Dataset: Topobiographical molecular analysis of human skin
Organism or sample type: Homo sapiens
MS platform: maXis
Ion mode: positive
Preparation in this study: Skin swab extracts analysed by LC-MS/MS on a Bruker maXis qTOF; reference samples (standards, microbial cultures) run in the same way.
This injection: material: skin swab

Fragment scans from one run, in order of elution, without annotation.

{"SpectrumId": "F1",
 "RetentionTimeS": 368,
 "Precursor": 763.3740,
 "ions": [[421.233,100],[422.239,37],[365.133,31],[321.143,16],[146.982,14],[399.251,11],[163.069,10],[437.084,10],[435.092,9],[419.076,8],[590.317,8],[221.052,8],[401.259,7],[422.288,7],[160.989,6],[197.009,6],[119.079,5],[436.096,5],[589.902,5],[183.131,5],[209.161,5],[264.010,5],[335.197,5],[347.220,5],[421.292,5],[165.129,5],[176.139,5],[377.115,5],[419.203,5],[424.704,5],[571.705,5],[117.003,5],[157.102,5],[106.075,5],[175.112,5],[193.135,5]]}

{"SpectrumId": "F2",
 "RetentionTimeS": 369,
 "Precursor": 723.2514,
 "ions": [[381.109,100],[382.111,24],[383.110,14],[163.072,4],[384.106,3],[365.128,2],[125.094,2],[689.437,2],[719.438,2],[227.127,2],[708.440,2],[384.217,1],[475.909,1],[667.419,1],[155.130,1],[167.105,1],[315.257,1],[383.060,1],[720.441,1],[263.166,1],[382.205,1],[383.218,1],[462.892,1],[127.073,1],[368.214,1],[379.198,1],[417.182,1],[421.253,1],[554.279,1],[681.353,1],[721.443,1],[165.129,1],[179.115,1],[263.199,1],[282.279,1],[357.320,1]]}

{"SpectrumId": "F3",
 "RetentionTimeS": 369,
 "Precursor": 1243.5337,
 "ions": [[1243.529,100],[1123.505,41],[1063.474,24],[171.112,22],[1124.488,20],[1183.504,20],[1239.583,19],[884.416,14],[562.319,13],[1003.436,13],[1240.563,13],[883.436,12],[287.172,12],[501.299,12],[823.385,11],[1064.461,11],[1184.507,11],[1240.606,11],[943.436,10],[175.072,10],[741.458,10],[1005.440,10],[682.361,9],[1125.522,9],[141.091,9],[199.143,9],[561.315,9],[261.158,9],[323.238,9],[375.213,9],[643.323,9],[155.085,8],[325.179,8],[996.434,8],[122.067,8],[128.066,8]]}

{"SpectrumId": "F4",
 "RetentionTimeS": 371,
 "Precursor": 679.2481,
 "ions": [[365.134,100],[337.103,56],[366.139,33],[338.104,16],[337.200,5],[367.138,4],[455.335,4],[601.328,3],[227.125,3],[677.392,3],[123.080,3],[301.112,3],[205.127,3],[105.033,3],[183.136,3],[335.195,3],[152.089,3],[339.172,3],[196.103,2],[226.082,2],[314.167,2],[336.680,2],[365.187,2],[383.294,2],[622.326,2],[676.342,2],[235.111,2],[247.107,2],[313.128,2],[439.249,2],[483.245,2],[588.299,2],[660.350,2],[675.461,2],[107.085,2],[159.112,2]]}

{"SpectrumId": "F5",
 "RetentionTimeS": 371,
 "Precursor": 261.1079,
 "ions": [[261.109,100],[109.063,12],[245.223,11],[133.100,9],[215.019,9],[167.154,8],[217.188,8],[190.015,7],[204.098,7],[203.181,7],[242.141,6],[105.072,6],[227.161,6],[103.052,6],[163.145,5],[185.130,5],[209.153,5],[225.145,5],[95.085,5],[119.081,5],[131.082,5],[235.236,5],[127.112,5],[218.106,5],[137.131,5],[207.178,5]]}

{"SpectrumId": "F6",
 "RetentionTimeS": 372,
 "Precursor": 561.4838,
 "ions": [[561.486,100],[365.139,9],[135.115,8],[559.374,7],[265.167,7],[355.287,7],[559.318,6],[321.233,6],[165.162,6],[261.109,6],[121.120,6],[113.059,6],[393.256,6],[101.060,5],[227.134,5],[293.243,5],[337.202,5],[543.478,5],[105.032,5],[109.063,5],[131.098,5],[361.228,5],[419.244,5],[445.404,5],[449.363,5],[511.349,5],[121.103,5],[169.095,5],[369.242,5],[434.304,5],[487.340,5],[131.082,4],[239.023,4],[374.109,4],[391.201,4],[419.388,4]]}

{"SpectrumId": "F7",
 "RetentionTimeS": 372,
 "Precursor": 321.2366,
 "ions": [[321.239,100],[263.236,38],[264.236,13],[179.143,13],[245.223,13],[199.169,13],[111.115,12],[303.229,11],[296.695,11],[185.140,10],[208.208,10],[119.090,9],[183.142,9],[161.131,8],[205.199,8],[107.085,8],[121.101,8],[185.111,8],[213.948,8],[95.085,8],[246.229,8],[110.135,7],[221.228,7],[263.122,7],[271.236,7],[193.161,7],[287.171,7],[319.195,7],[165.124,7],[229.141,7],[243.061,7],[281.247,7],[305.155,7],[207.170,6],[220.925,6],[97.102,6]]}

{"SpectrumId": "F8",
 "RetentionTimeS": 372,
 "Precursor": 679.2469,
 "ions": [[365.135,100],[337.102,40],[366.137,20],[338.103,11],[337.203,5],[677.474,4],[245.135,3],[338.208,3],[147.114,2],[367.140,2],[287.194,2],[368.142,2],[123.080,2],[677.388,2],[149.132,2],[212.983,2],[651.424,2],[131.082,2],[279.218,2],[406.178,2],[437.733,2],[601.372,2],[608.036,2],[293.214,2],[492.732,2],[147.080,2],[175.080,2],[219.170,2],[314.213,2],[336.133,2],[343.223,2],[394.235,2],[135.048,2],[173.134,2],[205.096,2],[225.108,2]]}

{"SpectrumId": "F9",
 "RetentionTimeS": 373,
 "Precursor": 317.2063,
 "ions": [[149.059,100],[317.204,30],[105.033,20],[245.224,19],[111.119,16],[107.085,14],[263.233,14],[150.063,13],[109.101,10],[161.132,10],[246.233,10],[163.148,8],[171.099,8],[177.082,8],[193.158,7],[263.070,7],[95.086,7],[111.049,7],[179.179,7],[190.166,7],[222.194,7],[91.058,7],[123.118,7],[218.115,7],[205.088,6],[232.124,6],[233.152,6],[119.083,6],[125.128,6],[156.137,6],[189.161,6],[233.975,6],[262.059,6],[307.187,6],[105.068,6],[115.074,6]]}

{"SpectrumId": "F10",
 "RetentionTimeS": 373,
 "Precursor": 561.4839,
 "ions": [[561.487,100],[261.107,20],[505.363,17],[559.324,16],[135.078,10],[262.107,10],[117.072,9],[176.147,9],[108.081,9],[135.113,9],[261.190,9],[418.727,9],[195.138,9],[416.265,9],[417.334,9],[107.083,8],[151.115,8],[255.201,8],[525.324,8],[217.185,8],[229.147,8],[337.100,8],[367.696,8],[403.298,8],[113.107,8],[147.114,8],[217.073,8],[231.204,8],[255.159,8],[399.681,8],[401.249,8],[559.887,8],[105.068,7],[109.107,7],[136.119,7],[161.130,7]]}

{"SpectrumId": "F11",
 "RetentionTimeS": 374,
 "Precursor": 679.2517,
 "ions": [[365.134,100],[337.104,41],[366.137,22],[338.105,12],[367.139,7],[105.033,3],[149.060,3],[339.112,3],[676.276,2],[435.327,2],[291.143,2],[659.441,2],[677.442,2],[629.449,2],[119.086,2],[151.147,2],[395.997,2],[661.423,2],[210.138,2],[643.440,2],[147.078,2],[245.129,2],[283.088,2],[376.073,2],[379.241,2],[531.191,2],[167.105,2],[269.132,2],[275.949,2],[642.401,2],[659.397,2],[122.083,2],[137.056,2],[307.776,2],[441.293,2],[441.322,2]]}

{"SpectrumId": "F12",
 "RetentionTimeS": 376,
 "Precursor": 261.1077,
 "ions": [[261.110,100],[123.078,12],[259.090,7],[193.115,7],[174.991,7],[179.179,6],[241.872,6],[185.162,6],[121.103,6],[245.219,6],[225.145,5],[247.185,5],[259.196,5],[105.036,5],[161.130,5],[175.146,5],[189.166,5],[258.067,5],[127.111,5],[151.142,5],[189.128,5],[207.134,5],[219.096,5],[226.144,5],[107.089,4],[227.165,4],[139.071,4],[169.117,4],[209.165,4]]}

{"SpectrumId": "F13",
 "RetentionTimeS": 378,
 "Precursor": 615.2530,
 "ions": [[337.103,100],[338.104,14],[595.397,11],[613.408,9],[301.135,8],[596.385,5],[407.290,4],[577.387,4],[227.197,4],[340.117,4],[408.288,4],[425.306,4],[613.455,4],[339.108,4],[395.293,4],[205.082,3],[337.238,3],[127.111,3],[149.093,3],[303.211,3],[515.284,3],[448.307,3],[559.348,3],[91.054,3],[191.178,3],[472.256,3],[121.097,3],[227.121,3],[246.223,3],[273.152,3],[302.142,3],[337.844,3],[612.471,3],[119.086,3],[151.025,3],[226.138,3]]}

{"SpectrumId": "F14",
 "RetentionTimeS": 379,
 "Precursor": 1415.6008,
 "ions": [[1415.608,100],[1355.574,42],[1356.592,34],[1295.557,29],[1175.524,24],[1411.662,22],[1296.580,21],[1412.676,21],[223.145,17],[433.291,17],[283.142,16],[794.409,16],[1235.547,15],[1297.567,14],[1357.616,14],[1055.482,13],[1177.490,13],[793.406,12],[413.235,11],[199.152,11],[339.198,11],[287.174,11],[105.070,10],[613.348,10],[1115.497,10],[1238.570,10],[207.120,10],[733.742,10],[323.185,10],[571.350,10],[1162.000,10],[314.086,9],[392.212,9],[1176.502,9],[1410.656,9],[106.071,9]]}

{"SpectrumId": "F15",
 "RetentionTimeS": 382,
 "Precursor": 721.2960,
 "ions": [[379.151,100],[365.135,44],[380.152,26],[366.136,20],[381.114,11],[719.448,10],[105.036,10],[252.818,9],[705.434,9],[184.075,9],[533.336,9],[704.459,9],[718.432,8],[123.084,8],[535.318,8],[687.390,8],[121.077,7],[94.870,7],[108.096,7],[177.088,7],[321.169,7],[570.346,7],[692.808,7],[106.071,6],[229.131,6],[299.169,6],[536.736,6],[549.189,6],[717.373,6],[139.067,6],[153.077,6],[219.114,6],[225.159,6],[271.154,6],[272.183,6],[438.270,6]]}

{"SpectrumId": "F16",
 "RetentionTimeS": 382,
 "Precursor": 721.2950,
 "ions": [[379.151,100],[365.135,76],[366.136,23],[380.154,21],[705.477,20],[227.130,14],[300.147,12],[415.225,10],[719.446,10],[381.159,9],[123.080,8],[718.436,8],[92.072,8],[352.844,8],[141.108,8],[133.100,7],[124.998,7],[153.089,7],[201.114,7],[299.150,7],[643.433,7],[95.047,7],[263.197,7],[464.747,7],[505.230,7],[556.379,7],[718.577,7],[117.068,7],[165.071,7],[185.130,7],[448.544,7],[456.325,7],[489.355,7],[208.123,6],[229.075,6],[265.145,6]]}

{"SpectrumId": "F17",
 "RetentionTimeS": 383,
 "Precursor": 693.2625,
 "ions": [[379.152,100],[337.104,57],[380.157,28],[691.462,22],[655.406,19],[353.201,17],[449.298,15],[149.095,13],[353.076,13],[268.976,13],[691.012,13],[200.119,13],[691.418,12],[503.337,11],[141.093,11],[193.123,11],[232.128,11],[241.155,11],[451.243,11],[657.784,11],[201.999,10],[338.108,10],[95.087,10],[234.189,10],[616.316,10],[107.087,9],[183.104,9],[197.143,9],[329.204,9],[126.100,9],[141.120,9],[157.120,9],[171.123,9],[209.160,9],[311.179,9],[347.261,9]]}

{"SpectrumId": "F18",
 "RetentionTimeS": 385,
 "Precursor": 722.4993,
 "ions": [[722.502,100],[379.150,84],[365.136,57],[380.152,36],[719.479,16],[184.073,11],[366.137,11],[687.482,11],[707.481,11],[177.114,11],[719.427,11],[169.099,10],[291.237,10],[267.156,9],[719.299,9],[705.475,9],[326.974,8],[337.107,8],[137.019,8],[341.171,8],[361.269,8],[379.273,8],[465.285,8],[175.096,7],[212.083,7],[338.221,7],[350.186,7],[409.237,7],[626.251,7],[200.107,7],[335.255,7],[383.123,7],[696.383,7],[163.089,7],[221.114,7],[291.160,7]]}

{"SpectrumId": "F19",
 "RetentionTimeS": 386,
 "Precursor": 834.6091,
 "ions": [[834.615,100],[832.600,14],[353.218,8],[802.797,7],[535.315,7],[157.065,7],[216.146,7],[317.202,7],[405.229,7],[118.075,6],[193.091,6],[677.437,6],[816.565,6],[159.087,6],[167.084,6],[187.116,6],[221.139,6],[610.632,6],[210.150,6],[605.309,6],[133.091,6],[292.203,6],[456.762,6],[497.319,6],[656.591,6],[204.087,5],[227.132,5],[259.075,5],[328.101,5],[480.767,5],[579.298,5],[607.345,5],[184.114,5],[241.137,5],[250.189,5],[267.153,5]]}

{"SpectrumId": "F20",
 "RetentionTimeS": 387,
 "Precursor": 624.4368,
 "ions": [[624.440,100],[615.925,25],[133.083,17],[221.133,15],[127.145,13],[609.372,13],[283.154,13],[337.101,12],[202.129,12],[460.356,11],[621.443,11],[292.200,11],[297.244,10],[621.395,10],[91.054,10],[271.263,10],[489.331,10],[119.088,9],[150.078,9],[309.176,9],[315.211,9],[539.344,9],[597.373,9],[603.432,9],[103.073,9],[149.062,9],[177.083,9],[222.150,9],[272.112,9],[353.248,9],[446.269,9],[524.446,9],[537.321,9],[607.429,9],[616.937,9],[617.387,9]]}

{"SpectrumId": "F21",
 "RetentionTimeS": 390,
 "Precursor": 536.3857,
 "ions": [[527.688,100],[528.189,80],[133.038,35],[528.697,33],[530.164,24],[505.696,23],[533.202,21],[245.053,20],[534.151,19],[165.035,18],[533.096,18],[261.020,17],[529.186,17],[365.100,17],[536.385,17],[499.184,16],[343.037,13],[102.030,13],[124.039,13],[177.055,13],[125.056,13],[188.043,13],[293.183,13],[505.202,13],[522.163,13],[185.013,12],[336.985,12],[144.029,12],[149.087,12],[183.143,12],[217.038,12],[506.163,12],[530.687,12]]}

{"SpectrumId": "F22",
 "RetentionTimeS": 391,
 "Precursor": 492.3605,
 "ions": [[483.508,100],[484.006,46],[484.512,22],[485.982,21],[392.468,19],[132.991,16],[486.487,14],[392.965,10],[308.969,9],[453.025,9],[489.670,9],[383.964,8],[176.982,8],[402.929,8],[474.990,7],[484.059,7],[469.993,7],[161.993,6],[242.983,6],[455.144,6],[487.495,6],[220.984,6],[450.420,6],[488.903,6],[284.055,6],[373.445,6],[384.459,6],[393.472,6],[439.079,6],[480.116,6]]}

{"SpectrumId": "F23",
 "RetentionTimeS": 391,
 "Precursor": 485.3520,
 "ions": [[482.060,100],[483.502,64],[483.065,62],[476.503,55],[477.006,44],[392.463,34],[466.047,24],[475.001,22],[483.000,21],[465.045,19],[383.960,17],[123.989,15],[461.509,15],[477.513,15],[264.974,14],[481.985,13],[242.976,13],[478.983,12],[176.985,12],[392.968,12],[301.060,11],[469.000,11],[482.957,11],[282.970,11],[384.453,11],[132.990,10],[107.009,9],[125.044,9],[101.992,9],[110.991,9],[452.993,9],[109.021,8],[308.986,8],[309.275,8],[336.015,8],[358.944,8]]}

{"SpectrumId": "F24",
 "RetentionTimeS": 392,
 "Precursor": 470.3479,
 "ions": [[461.509,100],[462.012,54],[462.507,29],[463.986,20],[451.035,13],[464.481,12],[467.960,11],[361.967,11],[132.991,11],[123.993,9],[468.052,9],[260.921,8],[198.984,8],[308.962,8],[460.489,7],[453.495,7],[462.304,7],[372.944,7],[453.002,7],[176.987,7],[370.975,7],[468.467,7],[463.008,6],[101.992,5],[441.986,5],[275.951,5],[133.998,4],[209.962,4],[220.977,4],[317.986,4],[370.903,4],[383.956,4]]}

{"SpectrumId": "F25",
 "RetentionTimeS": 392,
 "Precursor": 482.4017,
 "ions": [[465.046,100],[282.973,62],[176.986,49],[132.990,37],[466.049,35],[463.029,29],[480.051,26],[464.036,25],[383.962,16],[220.981,15],[308.973,14],[283.974,12],[167.987,12],[227.072,10],[242.979,10],[181.070,8],[154.985,7],[423.022,7],[380.929,7],[450.467,7],[467.033,7],[177.982,7],[145.990,7],[227.915,7],[101.996,6],[102.993,6],[191.005,6],[218.975,6],[429.981,6],[476.500,6],[277.019,6],[279.036,6],[309.369,6],[397.934,6],[433.007,6],[475.009,6]]}

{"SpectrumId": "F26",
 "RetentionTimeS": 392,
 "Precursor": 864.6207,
 "ions": [[846.998,100],[860.995,91],[862.009,77],[862.931,46],[301.056,44],[848.003,44],[225.963,38],[862.885,38],[671.934,36],[701.136,36],[860.931,36],[863.010,36],[220.980,35],[250.977,35],[271.067,35],[355.885,35],[252.958,33],[352.986,33],[678.927,33],[106.989,32],[135.956,32],[173.008,32],[442.973,32],[450.965,32],[136.926,31],[242.891,31],[477.035,31],[509.029,31],[605.911,31],[652.531,31],[841.699,31],[270.959,29],[308.873,29],[632.536,29],[693.683,29],[805.828,29]]}

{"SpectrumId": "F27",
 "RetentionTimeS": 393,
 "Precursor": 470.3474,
 "ions": [[461.509,100],[462.011,45],[132.992,19],[468.055,17],[451.040,12],[462.512,12],[463.982,8],[361.962,8],[370.977,7],[242.978,7],[176.985,6],[372.945,6],[462.146,6],[464.482,6],[463.017,6],[258.894,6],[260.918,6],[452.043,6],[464.980,6],[461.027,5],[462.325,5],[145.992,5],[461.663,5],[276.067,5],[194.991,4],[362.978,4],[251.979,4],[312.994,4]]}

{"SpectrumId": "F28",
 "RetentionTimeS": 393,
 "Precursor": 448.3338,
 "ions": [[439.511,100],[440.012,61],[441.988,43],[440.507,24],[350.954,23],[442.486,17],[339.965,16],[132.991,11],[257.020,11],[445.965,10],[446.052,10],[287.991,10],[127.056,9],[439.437,9],[351.076,9],[176.984,9],[445.047,8],[446.502,8],[431.520,8],[438.517,7],[231.963,7],[317.971,7],[154.983,7],[431.003,7],[439.375,7],[90.987,6],[240.984,6],[415.030,6],[429.017,6],[436.927,6],[446.657,6],[273.905,6],[445.918,6]]}

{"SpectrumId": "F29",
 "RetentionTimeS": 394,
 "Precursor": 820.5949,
 "ions": [[817.005,100],[818.013,95],[132.990,85],[803.006,74],[220.984,64],[818.908,54],[119.000,48],[176.986,46],[804.004,45],[634.926,42],[816.848,40],[130.971,35],[178.996,34],[595.953,33],[440.956,32],[163.004,31],[246.964,31],[502.961,31],[538.927,31],[252.857,29],[309.957,29],[414.961,29],[417.008,29],[538.545,29],[819.009,29],[268.076,28],[355.029,28],[424.923,28],[536.904,28],[572.830,28],[581.788,28],[765.823,28],[161.002,27],[183.074,27],[316.082,27],[422.928,27]]}

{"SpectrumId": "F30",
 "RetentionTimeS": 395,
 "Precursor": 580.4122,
 "ions": [[571.496,100],[571.998,74],[132.991,45],[176.984,31],[572.496,30],[364.882,28],[367.068,28],[480.459,27],[266.971,24],[360.867,23],[562.972,23],[332.950,20],[549.999,20],[342.983,19],[264.976,19],[282.961,19],[458.878,19],[577.012,18],[552.466,17],[573.968,16],[365.878,16],[147.012,15],[338.867,14],[220.981,13],[577.992,13],[145.988,13],[162.958,13],[575.011,12],[576.927,12],[577.959,12],[264.950,12],[450.712,12]]}

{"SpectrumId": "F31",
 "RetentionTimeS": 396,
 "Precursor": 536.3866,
 "ions": [[527.501,100],[528.002,64],[436.463,22],[528.498,21],[132.991,20],[506.007,17],[530.476,15],[176.986,14],[529.976,14],[505.507,11],[529.002,10],[271.065,10],[436.965,9],[336.864,8],[220.983,8],[101.994,8],[533.011,8],[438.949,7],[130.979,7],[123.990,7],[133.991,7],[427.962,7],[506.506,7],[364.874,6],[374.938,6],[260.920,5],[315.065,5],[522.006,5],[383.968,5],[376.944,5]]}

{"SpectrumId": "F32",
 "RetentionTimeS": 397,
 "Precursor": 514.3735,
 "ions": [[505.504,100],[512.051,84],[506.004,56],[132.991,37],[507.980,31],[495.034,24],[506.503,20],[414.467,19],[176.987,11],[414.966,9],[496.999,8],[406.454,8],[405.962,8],[496.032,7],[507.011,7],[271.068,7],[483.509,6],[416.945,6],[295.018,6],[125.007,6],[497.991,6],[415.474,5],[374.933,5],[474.991,5],[508.477,5],[226.967,5],[508.987,5],[507.498,4],[332.961,4],[220.978,4],[364.884,4],[510.973,4],[326.967,4],[123.995,4]]}

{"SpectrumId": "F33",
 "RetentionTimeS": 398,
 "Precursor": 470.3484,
 "ions": [[461.508,100],[468.056,62],[451.041,49],[462.009,43],[361.964,27],[463.984,23],[132.990,22],[452.042,13],[462.510,12],[464.486,10],[372.947,9],[176.986,8],[370.970,8],[463.010,7],[452.999,6],[453.049,6],[282.973,5],[271.068,4],[257.062,4],[101.997,4],[315.063,4],[260.920,4],[319.951,3],[264.980,3],[414.964,3],[453.505,3],[439.517,2]]}

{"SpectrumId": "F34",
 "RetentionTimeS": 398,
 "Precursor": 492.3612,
 "ions": [[483.506,100],[484.007,54],[132.992,24],[484.506,18],[485.980,16],[392.466,13],[486.481,9],[383.963,8],[176.983,8],[488.964,7],[489.969,7],[392.976,7],[485.007,6],[461.499,6],[220.982,6],[301.064,6],[394.943,5],[489.014,5],[475.494,5],[384.467,5],[123.993,5],[154.990,5],[321.020,5],[395.442,5],[101.995,5],[326.972,5],[374.936,4],[490.021,4],[177.990,4],[472.976,4],[414.977,4]]}

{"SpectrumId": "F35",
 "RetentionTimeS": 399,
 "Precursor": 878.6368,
 "ions": [[861.001,100],[862.005,48],[132.991,31],[264.974,21],[315.057,18],[817.020,14],[176.981,14],[117.005,13],[183.081,13],[133.993,13],[352.961,13],[308.973,12],[863.010,11],[553.043,10],[780.974,10],[109.023,9],[135.986,9],[130.978,9],[697.347,9],[847.788,9],[864.008,9],[195.000,8],[227.073,8],[127.054,8],[782.813,8],[240.947,8],[355.039,8],[744.909,8],[108.990,8],[794.987,8],[874.963,8]]}

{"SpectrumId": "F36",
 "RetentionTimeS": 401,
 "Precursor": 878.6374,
 "ions": [[861.002,100],[862.006,33],[863.007,25],[161.003,22],[315.066,20],[679.918,20],[132.988,19],[220.976,15],[817.003,14],[678.930,12],[875.013,12],[176.985,11],[271.067,11],[528.944,11],[174.973,10],[228.089,10],[328.055,10],[130.994,10],[182.972,10],[287.004,10],[288.971,10],[396.987,10],[99.049,9],[175.972,9],[431.904,9],[503.876,9],[780.977,9],[875.804,9],[344.874,9],[380.972,9],[104.959,8],[111.033,8],[353.954,8],[440.955,8],[688.923,8],[804.221,8]]}

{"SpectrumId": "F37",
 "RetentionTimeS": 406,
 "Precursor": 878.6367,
 "ions": [[861.309,100],[862.308,28],[133.037,21],[184.149,18],[311.086,17],[863.314,17],[221.062,16],[818.307,16],[862.228,16],[321.123,16],[315.182,15],[539.096,15],[97.068,14],[528.083,14],[653.184,14],[177.049,14],[128.015,13],[820.786,13],[146.990,13],[155.031,13],[325.111,13],[416.081,13],[551.088,13],[575.668,13],[575.754,12],[161.065,12],[203.070,12],[225.020,12],[316.179,12],[343.054,12],[419.061,12],[475.754,12],[542.068,12],[547.127,12],[871.751,12],[234.063,11]]}

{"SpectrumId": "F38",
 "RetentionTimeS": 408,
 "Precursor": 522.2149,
 "ions": [[522.218,100],[509.404,64],[327.201,24],[105.033,9],[133.085,7],[221.137,7],[271.263,7],[315.287,5],[177.112,4],[177.091,4],[465.376,4],[179.092,3],[227.127,3],[117.090,2],[183.209,2],[505.349,2],[111.043,2]]}

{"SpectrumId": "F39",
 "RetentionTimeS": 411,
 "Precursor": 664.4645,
 "ions": [[664.468,100],[660.519,14],[643.491,13],[661.520,13],[365.137,10],[325.192,9],[644.521,6],[303.216,5],[644.487,5],[337.094,4],[662.525,4],[461.280,4],[341.219,4],[267.158,4],[133.085,4],[373.230,4],[661.399,4],[134.088,4],[163.072,4],[236.131,4],[285.129,4],[299.183,4],[445.303,4],[595.362,4],[612.265,4],[105.066,3],[109.103,3],[166.170,3],[193.130,3],[146.067,3],[147.112,3],[178.117,3],[224.161,3],[343.150,3],[435.333,3],[494.351,3]]}

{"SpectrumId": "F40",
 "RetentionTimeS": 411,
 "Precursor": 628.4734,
 "ions": [[413.377,100],[395.365,32],[414.379,25],[431.384,24],[396.370,15],[628.465,10],[201.162,9],[411.363,9],[105.071,7],[213.159,7],[432.398,7],[180.083,7],[117.070,6],[119.084,6],[163.112,6],[199.145,6],[171.089,5],[575.429,5],[337.103,5],[111.116,5],[198.143,5],[284.153,5],[626.699,5],[95.087,5],[177.115,5],[187.146,5],[123.081,5],[243.213,5],[301.251,5],[329.304,5],[382.197,5],[611.442,5],[142.084,4],[228.233,4],[231.167,4],[115.048,4]]}
